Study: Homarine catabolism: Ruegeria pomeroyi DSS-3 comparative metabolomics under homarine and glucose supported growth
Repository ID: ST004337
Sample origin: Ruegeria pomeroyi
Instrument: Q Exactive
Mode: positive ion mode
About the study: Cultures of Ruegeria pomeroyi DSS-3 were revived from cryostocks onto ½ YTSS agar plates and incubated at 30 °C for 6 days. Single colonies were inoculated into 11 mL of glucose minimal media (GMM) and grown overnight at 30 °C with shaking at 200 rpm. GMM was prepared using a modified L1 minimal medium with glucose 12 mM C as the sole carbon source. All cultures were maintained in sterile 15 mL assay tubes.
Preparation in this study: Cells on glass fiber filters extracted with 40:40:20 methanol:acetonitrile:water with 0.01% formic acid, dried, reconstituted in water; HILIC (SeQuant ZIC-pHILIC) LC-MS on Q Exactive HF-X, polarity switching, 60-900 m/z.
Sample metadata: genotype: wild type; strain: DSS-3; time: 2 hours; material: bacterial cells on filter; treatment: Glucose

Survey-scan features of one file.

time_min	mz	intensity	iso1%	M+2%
7.91	211.1694	2.9e4	-	-
7.91	130.0613	2.0e4	-	-
7.91	188.1282	1.7e4	-	-
7.91	137.0570	1.5e4	-	-
7.93	144.0808	1.9e4	-	-
7.93	210.0585	1.7e4	-	-
7.93	169.1225	1.7e4	-	-
7.93	154.0976	1.5e4	-	-
7.94	138.1365	8.7e4	-	-
7.94	70.0407	1.8e4	-	-
7.96	152.0567	7.0e4	-	-
7.96	146.0813	1.9e4	-	-
7.96	114.5587	1.7e4	-	-
7.98	100.0762	1.6e5	-	-
7.98	167.1068	1.8e4	-	-
7.98	165.1388	1.8e4	-	-
7.98	84.0814	1.6e4	-	-
7.99	81.0454	1.2e5	-	-
7.99	127.0617	2.8e4	-	-
7.99	311.2329	2.7e4	-	-
7.99	98.0907	2.3e4	-	-
7.99	367.0941	2.0e4	-	-
7.99	105.0700	1.8e4	-	-
7.99	140.0108	1.8e4	-	-
7.99	424.3630	1.8e4	-	-
7.99	493.3273	1.6e4	-	-
7.99	107.0859	1.5e4	-	-
7.99	186.1125	1.5e4	-	-
7.99	140.0374	1.5e4	-	-
8.01	175.1079	4.1e4	-	-
8.01	217.1072	1.9e4	-	-
8.01	101.0602	1.7e4	-	-
8.01	257.1497	1.7e4	-	-
8.01	113.0349	1.6e4	-	-
8.03	144.1021	1.9e4	-	-
8.03	152.0820	1.5e4	-	-
8.06	138.1365	1.5e5	-	-
8.06	92.1316	4.7e4	-	-
8.06	158.1541	2.4e4	-	-
8.06	275.1603	2.1e4	-	-
8.06	420.3321	1.5e4	-	-
8.07	137.1303	4.6e4	-	-
8.07	136.9710	4.2e4	-	-
8.07	155.1180	2.0e4	-	-
8.09	147.0805	2.2e4	-	-
8.09	168.0326	1.8e4	-	-
8.11	93.1378	1.5e5	-	-
8.11	105.0696	1.9e4	-	-
8.13	318.9387	1.5e4	-	-
8.14	138.0913	7.6e4	-	-
8.14	142.0801	3.7e4	-	-
8.14	105.0681	1.9e4	-	-
8.14	316.2847	1.8e4	-	-
8.14	200.1282	1.5e4	-	-
8.16	106.0753	2.8e4	-	-
8.16	274.9318	2.5e4	-	-
8.16	147.0766	1.7e4	-	-
8.17	138.9689	3.7e4	-	-
8.19	124.8975	1.0e5	-	-
8.19	166.0864	3.3e4	-	-
8.19	120.0658	2.7e4	-	-
8.19	167.9219	2.6e4	-	-
8.19	152.0377	2.3e4	-	-
8.19	227.2006	1.5e4	-	-
8.21	138.0914	7.3e4	-	-
8.21	169.0972	2.5e4	-	-
8.22	110.0717	1.5e5	-	-
8.22	124.0871	1.4e5	-	-
8.22	75.0560	1.2e5	-	-
8.22	85.0767	1.1e5	-	-
8.22	154.0975	1.1e5	-	-
8.22	151.0975	1.1e5	-	-
8.22	136.0871	1.0e5	-	-
8.22	84.0563	9.0e4	-	-
8.22	126.0665	8.0e4	-	-
8.22	102.0667	7.4e4	-	-
8.22	89.0715	7.1e4	-	-
8.22	111.0921	7.0e4	-	-
8.22	114.0665	6.7e4	-	-
8.22	117.0663	6.4e4	-	-
8.22	149.0823	6.3e4	-	-
8.22	127.0868	6.2e4	-	-
8.22	113.0713	6.2e4	-	-
8.22	103.0871	5.6e4	-	-
8.22	126.1028	5.5e4	-	-
8.22	128.0820	5.3e4	-	-
8.22	268.1041	5.3e4	-	-
8.22	150.1026	4.6e4	-	-
8.22	169.1085	4.6e4	-	-
8.22	115.0870	4.5e4	-	-
8.22	156.0769	4.4e4	-	-
8.22	100.0510	4.4e4	-	-
8.22	108.0561	4.2e4	-	-
8.22	232.1194	4.2e4	-	-
8.22	176.0919	4.0e4	-	-
8.22	109.0764	3.8e4	-	-
8.22	131.0817	3.5e4	-	-
8.22	143.0815	3.5e4	-	-
8.22	206.1029	3.5e4	-	-
8.22	168.0769	2.8e4	-	-
